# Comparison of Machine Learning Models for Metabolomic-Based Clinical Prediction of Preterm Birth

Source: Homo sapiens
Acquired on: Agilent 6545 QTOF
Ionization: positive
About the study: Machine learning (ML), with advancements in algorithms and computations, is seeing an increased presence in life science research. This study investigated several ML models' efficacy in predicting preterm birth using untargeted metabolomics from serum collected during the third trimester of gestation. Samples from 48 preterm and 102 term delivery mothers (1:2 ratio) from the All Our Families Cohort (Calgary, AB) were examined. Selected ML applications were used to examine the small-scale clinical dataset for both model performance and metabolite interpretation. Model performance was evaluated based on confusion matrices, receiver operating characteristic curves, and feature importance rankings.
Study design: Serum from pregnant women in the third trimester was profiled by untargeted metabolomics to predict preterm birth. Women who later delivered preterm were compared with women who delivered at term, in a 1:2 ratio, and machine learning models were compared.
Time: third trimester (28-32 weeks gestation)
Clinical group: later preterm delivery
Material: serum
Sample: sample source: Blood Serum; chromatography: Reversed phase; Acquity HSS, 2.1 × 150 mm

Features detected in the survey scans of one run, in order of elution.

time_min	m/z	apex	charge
5.40	356.881	3.2e2	-
5.40	250.074	3.2e2	-
5.41	331.172	3.3e2	-
5.41	207.099	1.2e3	-
5.41	194.087	1.1e3	-
5.41	272.185	6.0e2	-
5.41	277.141	3.0e2	-
5.42	193.997	3.9e2	-
5.42	197.117	5.7e2	-
5.43	153.091	7.0e2	-
5.43	311.145	4.3e2	-
5.43	313.160	3.5e2	-
5.43	523.307	1.0e3	-
5.43	197.078	8.9e2	-
5.43	213.120	4.3e2	-
5.43	220.102	3.7e2	-
5.43	90.008	3.6e2	-
5.44	638.723	4.3e2	-
5.44	619.750	3.8e2	-
5.45	247.087	5.2e2	-
5.45	524.310	2.5e2	-
5.46	221.078	5.1e2	-
5.46	107.070	4.3e2	-
5.46	373.182	4.7e2	-
5.46	101.044	4.4e2	-
5.46	277.141	2.6e2	-
5.47	943.988	3.7e2	-
5.47	493.260	4.1e2	-
5.47	90.976	3.9e2	-
5.47	494.267	3.5e2	-
5.48	425.299	7.3e2	-
5.48	167.013	3.9e2	-
5.48	231.906	3.0e2	-
5.48	283.115	3.9e2	-
5.49	241.204	9.8e2	-
5.49	287.146	6.5e2	-
5.49	122.097	3.7e2	-
5.49	146.980	2.5e2	-
5.49	182.190	4.1e2	-
5.49	213.050	3.8e2	-
5.50	123.081	9.0e2	-
5.50	343.171	7.2e2	-
5.50	265.104	2.9e2	-
5.51	125.541	1.1e3	-
5.51	279.120	9.3e2	-
5.51	291.180	3.1e2	-
5.51	268.085	8.7e2	-
5.51	255.057	4.7e2	-
5.51	284.056	4.3e2	-
5.51	249.041	3.7e2	-
5.51	312.035	3.0e2	-
5.52	139.007	9.4e2	-
5.52	208.086	7.2e2	-
5.52	180.033	6.4e2	-
5.52	406.248	6.0e2	-
5.52	165.067	5.1e2	-
5.52	283.049	4.5e2	-
5.52	135.049	3.5e2	-
5.52	253.104	3.5e2	-
5.52	171.101	1.2e3	-
5.52	125.096	5.2e2	-
5.52	227.125	4.5e2	-
5.52	155.060	3.0e2	-
5.53	281.135	3.9e2	-
5.53	90.008	3.5e2	-
5.53	156.560	5.7e2	-
5.54	277.102	6.4e2	-
5.54	215.127	8.0e2	-
5.54	567.333	7.2e2	-
5.54	233.138	6.6e2	-
5.55	223.093	1.1e3	-
5.55	375.197	4.4e2	-
5.56	70.991	2.9e2	-
5.56	329.156	6.0e2	-
5.56	291.119	4.1e2	-
5.57	235.154	6.8e2	-
5.57	225.146	4.7e2	-
5.57	277.140	3.6e2	-
5.58	167.010	5.8e2	-
5.58	253.105	3.9e2	-
5.58	105.033	3.2e2	-
5.58	193.996	2.6e2	-
5.58	208.035	1.2e3	-
5.58	241.104	9.0e2	-
5.58	239.125	9.0e2	-
5.58	248.022	3.8e2	-
5.58	243.044	3.2e2	-
5.58	110.008	2.8e2	-
5.58	253.038	2.5e2	-
5.59	217.989	7.3e2	-
5.59	262.987	6.3e2	-
5.59	64.016	3.1e2	-
5.59	269.135	1.3e3	-
5.59	267.119	9.0e2	-
5.59	283.151	7.0e2	-
5.59	234.993	5.4e2	-
5.59	206.997	3.7e2	-
5.59	228.978	2.7e2	-
5.60	197.115	6.0e2	-
5.60	213.073	3.7e2	-
5.60	184.003	3.2e2	-
5.60	101.059	5.7e2	-
5.61	331.151	2.9e2	-
5.62	205.083	9.1e2	-
5.62	611.359	4.2e2	-
5.62	309.129	2.4e2	-
5.62	351.110	6.8e2	-
5.63	271.115	1.5e3	-
5.63	156.068	4.7e2	-
5.63	285.065	4.5e2	-
5.63	245.173	3.5e2	-
5.63	321.128	3.3e2	-
5.63	209.114	3.0e2	-
5.63	235.092	1.0e3	-
5.63	188.000	8.1e2	-
5.63	217.081	8.0e2	-
5.63	450.274	5.7e2	-
5.63	377.046	4.8e2	-
5.63	281.098	4.4e2	-
5.63	360.056	4.1e2	-
5.63	117.091	3.4e2	-
5.63	311.145	3.1e2	-
5.64	191.128	1.3e3	-
5.64	305.161	7.4e2	-
5.64	71.085	7.1e2	-
5.64	136.056	6.0e2	-
5.64	86.518	5.7e2	-
5.64	465.199	4.3e2	-
5.64	293.135	3.3e2	-
5.64	295.151	3.2e2	-
5.64	277.921	3.1e2	-
5.64	307.151	2.7e2	-
5.64	161.065	5.4e2	-
5.64	112.991	5.4e2	-
5.64	109.101	4.8e2	-
5.64	238.142	4.7e2	-
5.64	123.081	3.9e2	-
5.64	208.130	3.8e2	-
5.65	126.549	3.1e2	-
5.65	943.988	2.8e2	-
5.65	419.224	5.3e2	-
5.65	265.141	4.5e2	-
5.67	186.221	1.4e3	-
5.67	177.088	1.1e3	-
5.67	234.112	6.7e2	-
5.68	184.206	3.9e2	-
5.69	235.130	5.7e2	-
5.69	355.126	2.8e2	-
5.69	184.002	2.6e2	-
5.70	181.120	5.9e2	-
5.70	122.096	4.6e2	-
5.70	199.094	4.5e2	-
5.70	91.007	4.1e2	-
5.70	70.991	3.9e2	-
5.72	281.134	2.6e2	-
5.73	267.156	4.8e2	-
5.73	207.159	3.4e2	-
5.74	146.980	3.6e2	-
5.74	263.126	3.0e2	-
5.74	239.162	4.1e2	-
5.75	463.249	4.5e2	-
5.76	253.140	1.4e3	-
5.76	153.127	4.0e2	-
5.76	106.004	3.3e2	-
5.76	227.164	2.9e2	-
5.76	182.984	2.9e2	-
5.77	245.174	1.4e3	-
5.77	151.070	5.8e2	-
5.78	183.078	1.3e3	-
5.78	355.125	7.0e2	-
5.78	301.117	2.7e2	-
5.78	98.984	5.9e2	-
5.78	184.003	3.2e2	-
5.79	538.326	4.1e2	-
5.79	943.988	3.2e2	-
5.79	210.112	1.3e3	-
5.79	310.199	3.3e2	-
5.79	100.076	3.1e2	-
5.80	238.142	3.4e2	-
5.80	357.187	1.2e3	-
5.80	214.917	3.6e2	-
5.81	200.128	7.4e2	-
5.81	314.231	4.1e2	-
5.81	239.162	3.5e2	-
5.82	537.323	1.4e3	-
5.82	241.140	8.3e2	-
5.82	327.176	5.7e2	-
5.82	203.104	3.7e2	-
5.82	309.129	3.5e2	-
5.82	295.151	3.4e2	-
5.83	269.098	6.7e2	-
5.83	123.081	4.5e2	-
5.83	161.065	1.3e3	-
5.83	274.140	5.4e2	-
5.84	156.068	1.4e3	-
5.84	251.088	8.6e2	-
5.84	156.051	5.4e2	-
5.84	285.065	4.4e2	-
5.84	246.130	4.2e2	-
5.84	298.086	3.9e2	-
